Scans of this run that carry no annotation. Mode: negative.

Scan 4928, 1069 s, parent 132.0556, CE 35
strong (>30%): 67.0290 91.0289 105.0446 132.0557
medium (5-30%): 64.0181 65.0133 81.0446
weak (<5%): 50.0024

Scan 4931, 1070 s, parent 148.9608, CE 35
strong (>30%): 74.9926 148.9610
medium (5-30%): 106.0399
weak (<5%): 65.0133 65.9974 75.9935

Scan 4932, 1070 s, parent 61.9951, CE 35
strong (>30%): 61.9872 61.9952
weak (<5%): 60.9919

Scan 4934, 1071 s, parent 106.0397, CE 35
strong (>30%): 106.0399
medium (5-30%): 64.0181 65.0133
weak (<5%): 79.0290

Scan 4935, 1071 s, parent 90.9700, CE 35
strong (>30%): 90.9701
medium (5-30%): 50.0025 74.9895
weak (<5%): 52.9038 64.0180 68.9264

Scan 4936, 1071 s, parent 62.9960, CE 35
strong (>30%): 62.9962
weak (<5%): 60.9919

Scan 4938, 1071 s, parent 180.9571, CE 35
strong (>30%): 74.9926 140.9646
medium (5-30%): 158.9753 180.9577

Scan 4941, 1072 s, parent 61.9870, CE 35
strong (>30%): 61.9872 61.9952
weak (<5%): 60.9919

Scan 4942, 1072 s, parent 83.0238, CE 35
strong (>30%): 83.0239
weak (<5%): 65.0134 65.9975

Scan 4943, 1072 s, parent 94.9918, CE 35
strong (>30%): 76.9688 94.9918

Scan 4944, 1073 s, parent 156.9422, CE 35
strong (>30%): 90.9701
medium (5-30%): 93.0527 156.9426

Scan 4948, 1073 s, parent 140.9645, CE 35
strong (>30%): 74.9926
medium (5-30%): 63.9613
weak (<5%): 99.0551 114.0086

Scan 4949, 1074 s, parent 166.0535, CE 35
strong (>30%): 79.9561 166.0535
medium (5-30%): 124.0504
weak (<5%): 80.9639 81.0446 82.0398 97.0395

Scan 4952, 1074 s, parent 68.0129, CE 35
strong (>30%): 50.0024 68.0130
weak (<5%): 65.9973

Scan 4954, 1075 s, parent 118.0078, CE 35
strong (>30%): 64.0181 91.0292 94.9918
medium (5-30%): 65.0134 76.0865 77.0135 95.9513 96.1003 98.8729 100.9249

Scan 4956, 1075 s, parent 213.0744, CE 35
strong (>30%): 213.0781
medium (5-30%): 63.9612 64.9691 147.0999 149.1156
weak (<5%): 92.0494 93.0527 136.0429 137.0464 141.0006 142.0042 148.1122 156.0116 157.0154

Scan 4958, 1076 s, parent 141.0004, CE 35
strong (>30%): 74.9926
medium (5-30%): 63.9612 141.0005

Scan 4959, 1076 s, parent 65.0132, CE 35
strong (>30%): 65.0133
weak (<5%): 64.0055 64.9691

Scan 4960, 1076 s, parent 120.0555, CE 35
strong (>30%): 120.0556
medium (5-30%): 94.9918
weak (<5%): 56.9289 61.9872 65.0133 65.9972 79.0290 93.0082 105.0319

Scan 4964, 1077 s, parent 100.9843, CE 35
strong (>30%): 56.9945 58.0287 60.9919 74.9926
medium (5-30%): 57.0334 59.9817 61.0882

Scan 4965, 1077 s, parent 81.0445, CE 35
strong (>30%): 81.0446
medium (5-30%): 64.0180 65.0133
weak (<5%): 72.8996 78.9579

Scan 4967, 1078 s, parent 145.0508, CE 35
strong (>30%): 118.0400 145.0512
medium (5-30%): 64.0181 77.0133
weak (<5%): 65.0133 73.9460 100.9248 101.0598

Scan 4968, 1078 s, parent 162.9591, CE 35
strong (>30%): 56.9946 121.0508 122.9664
medium (5-30%): 65.0133 82.0399 120.0555 121.0398 136.0506 140.9772 162.9593
weak (<5%): 146.0352

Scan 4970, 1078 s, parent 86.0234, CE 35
strong (>30%): 86.0235
medium (5-30%): 61.4680 67.3688 69.1087 70.3031 70.4199 70.4518 71.3599 73.4125 73.5356 73.8152 76.8057 84.2425 84.3715

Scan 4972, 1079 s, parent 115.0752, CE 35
strong (>30%): 115.0753
medium (5-30%): 59.0126 71.0126 71.0489 73.0395 74.9925 89.0134
weak (<5%): 72.9949 76.0525

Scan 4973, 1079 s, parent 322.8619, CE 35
strong (>30%): 256.8904 296.8828 322.8623
medium (5-30%): 230.9110
weak (<5%): 270.9036

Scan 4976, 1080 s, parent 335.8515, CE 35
strong (>30%): 322.8626 335.8514
medium (5-30%): 61.9872 118.9408 185.2018 218.2163 218.2292 252.8523 269.8806 272.0627

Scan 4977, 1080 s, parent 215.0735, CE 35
strong (>30%): 215.0736
medium (5-30%): 65.9570 66.9648 144.0081 147.0999 148.9609 149.1155 174.9404
weak (<5%): 74.9925 93.0527 142.9963 143.9998 188.9535 192.9508

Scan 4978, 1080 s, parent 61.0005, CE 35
strong (>30%): 60.9919

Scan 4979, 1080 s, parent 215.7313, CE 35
strong (>30%): 144.0082 149.9618
medium (5-30%): 66.9648 68.9641 74.9927 82.0399 92.0493 147.0667 148.1121 150.1194 174.0660 175.9416 189.0775 193.9521

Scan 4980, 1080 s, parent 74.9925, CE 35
strong (>30%): 74.9926
weak (<5%): 57.9256 57.9923 59.9661 72.9919 73.0762

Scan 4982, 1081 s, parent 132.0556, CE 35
strong (>30%): 67.0290 91.0290 105.0447 132.0557
medium (5-30%): 50.0023 64.0180 65.0133 81.0446 90.0166
weak (<5%): 77.0133 93.0001

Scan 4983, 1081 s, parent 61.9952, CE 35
strong (>30%): 61.9872 61.9952
weak (<5%): 60.9919

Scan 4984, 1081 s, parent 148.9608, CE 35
strong (>30%): 74.9926 148.9609
medium (5-30%): 106.0398
weak (<5%): 65.0133 67.0289 121.0508

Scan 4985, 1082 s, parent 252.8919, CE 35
strong (>30%): 219.9059 232.8957
medium (5-30%): 74.9926 90.9703 216.9227 234.9329 252.8926

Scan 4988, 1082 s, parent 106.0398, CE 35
strong (>30%): 106.0399
medium (5-30%): 64.0180 65.0133
weak (<5%): 79.0290

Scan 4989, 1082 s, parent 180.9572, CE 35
strong (>30%): 74.9926 140.9646
medium (5-30%): 158.9754

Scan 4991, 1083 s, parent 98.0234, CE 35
strong (>30%): 98.0236
weak (<5%): 60.0501 66.0087 70.0286 76.0500 80.0129

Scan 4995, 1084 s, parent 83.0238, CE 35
strong (>30%): 83.0239
weak (<5%): 65.0133

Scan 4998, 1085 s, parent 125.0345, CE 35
strong (>30%): 65.9973 67.0290 125.0346
medium (5-30%): 58.0286 84.9727 106.9077

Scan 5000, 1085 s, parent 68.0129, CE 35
strong (>30%): 50.0024 68.0130
weak (<5%): 65.9974

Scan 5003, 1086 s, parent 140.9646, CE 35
strong (>30%): 74.9926
medium (5-30%): 63.9612

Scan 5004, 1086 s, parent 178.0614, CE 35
strong (>30%): 56.9945 66.0087 67.0290 70.1030 76.9562 82.0400 109.0398 119.0241 124.0508 136.0508 137.9400 151.0504 156.9203 178.0614

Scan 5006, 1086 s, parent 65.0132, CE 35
strong (>30%): 65.0133
weak (<5%): 64.0055 64.9690

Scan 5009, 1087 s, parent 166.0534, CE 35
strong (>30%): 79.9561 166.0536
medium (5-30%): 124.0506
weak (<5%): 80.9639 81.0444 82.0398 97.0395

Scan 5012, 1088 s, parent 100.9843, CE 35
strong (>30%): 56.9946 58.0287 60.9920 74.9927
medium (5-30%): 53.9538 57.0335

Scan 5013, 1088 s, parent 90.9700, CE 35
strong (>30%): 90.9702
medium (5-30%): 74.9896
weak (<5%): 50.0024 57.0095 59.9661 60.0725 64.0181 70.0887 72.0385 73.1044

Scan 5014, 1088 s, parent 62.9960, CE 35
strong (>30%): 62.9961
weak (<5%): 60.9919

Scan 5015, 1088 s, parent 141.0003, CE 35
strong (>30%): 74.9926
medium (5-30%): 63.9613 141.0006

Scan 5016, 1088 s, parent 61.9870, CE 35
strong (>30%): 61.9872 61.9952
weak (<5%): 60.9919

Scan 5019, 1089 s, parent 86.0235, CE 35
strong (>30%): 86.0235
medium (5-30%): 66.9781 72.8879
weak (<5%): 72.9858

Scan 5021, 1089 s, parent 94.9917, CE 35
strong (>30%): 76.9688 94.9918

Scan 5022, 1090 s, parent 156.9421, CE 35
strong (>30%): 90.9701
medium (5-30%): 93.0527 156.9426
weak (<5%): 130.0400

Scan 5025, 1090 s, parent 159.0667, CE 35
strong (>30%): 65.0134 78.9177 106.0400 118.9410 132.0558 159.0669
medium (5-30%): 74.9927 78.9579 90.9702 91.0291 92.9663 118.0401 119.0477 136.9518

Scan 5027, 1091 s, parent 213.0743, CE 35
strong (>30%): 213.0780
medium (5-30%): 63.9612 64.9690 147.0999 149.1156
weak (<5%): 65.9685 92.0493 93.0527 136.0428 137.0463 141.0005 142.0041 148.1124 157.0152

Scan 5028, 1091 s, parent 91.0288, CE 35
strong (>30%): 74.9895 91.0289
medium (5-30%): 50.0024 59.9660
weak (<5%): 77.9938

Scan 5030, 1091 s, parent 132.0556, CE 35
strong (>30%): 67.0290 91.0289 132.0557
medium (5-30%): 64.0180 65.0133 81.0446 105.0446

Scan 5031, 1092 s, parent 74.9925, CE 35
strong (>30%): 74.9926
weak (<5%): 59.9661 63.9546 72.9919

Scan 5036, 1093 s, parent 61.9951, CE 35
strong (>30%): 61.9872 61.9952
weak (<5%): 60.9919

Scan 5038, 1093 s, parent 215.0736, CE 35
strong (>30%): 215.0736
medium (5-30%): 65.9570 66.9648 147.0999 148.9609 149.1155 174.9403
weak (<5%): 92.0494 93.0527 138.0386 142.9963 143.9997 144.0081 192.9513

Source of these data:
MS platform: Q Exactive
Run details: dose: 90 nM; method: HILIC negative mode DDA; setting: Puget Sound seawater, 8 m depth, summer; material: marine particulate matter on filter; time: 24 hours; latitude and longitude as deposited: 48.15 N, 123.01 W; treatment: 13C7,15N-labelled homarine
Study: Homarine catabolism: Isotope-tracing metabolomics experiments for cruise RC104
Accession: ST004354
